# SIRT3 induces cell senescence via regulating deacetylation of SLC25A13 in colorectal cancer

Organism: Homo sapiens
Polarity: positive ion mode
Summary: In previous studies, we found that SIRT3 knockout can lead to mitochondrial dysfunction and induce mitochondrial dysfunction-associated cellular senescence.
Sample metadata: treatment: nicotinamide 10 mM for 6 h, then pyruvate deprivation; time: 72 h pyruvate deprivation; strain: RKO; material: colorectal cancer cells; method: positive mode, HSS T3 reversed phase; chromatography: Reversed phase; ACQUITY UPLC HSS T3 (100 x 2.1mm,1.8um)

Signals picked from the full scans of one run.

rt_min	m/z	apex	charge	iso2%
12.90	310.3088	2.4e5	-	-
12.92	199.1683	1.6e6	-	-
12.92	379.2822	9.2e5	-	-
12.92	111.1166	7.1e5	-	-
12.92	99.0137	5.3e5	-	-
12.92	311.2561	3.4e5	-	-
12.92	336.2514	2.8e5	-	-
12.92	355.2815	2.7e5	-	-
12.92	213.1457	2.5e5	-	-
12.93	439.3005	2.8e6	-	-
12.93	112.0177	2.0e6	-	-
12.93	279.2303	1.7e6	1	-
12.93	357.2983	7.3e5	2	-
12.93	644.4908	4.7e5	1	-
12.93	389.2890	3.7e5	-	-
12.95	280.2619	2.0e6	1	-
12.95	102.1277	1.8e6	-	-
12.95	246.1840	3.8e5	-	-
12.95	398.2299	3.6e5	-	-
12.95	106.0776	2.8e5	-	-
12.96	125.0835	1.2e6	-	-
12.96	600.4647	8.9e5	-	-
12.98	144.9815	3.2e6	1	-
12.98	147.0861	7.9e5	-	-
12.98	319.2976	6.6e5	-	-
12.98	99.0137	5.8e5	-	-
12.98	90.5070	5.3e5	-	-
12.98	353.1188	3.6e5	-	-
13.00	340.3555	3.1e6	1	-
13.00	376.3163	2.5e6	1	13
13.00	512.4131	1.6e6	1	-
13.00	501.3370	1.4e6	-	-
13.00	556.4389	1.2e6	1	-
13.00	561.3940	6.5e5	1	-
13.00	317.3035	4.1e5	-	-
13.00	729.5186	3.6e5	-	-
13.00	399.3920	3.3e5	-	-
13.00	496.4182	3.3e5	-	-
13.00	87.0555	2.9e5	-	-
13.00	714.5363	2.6e5	-	-
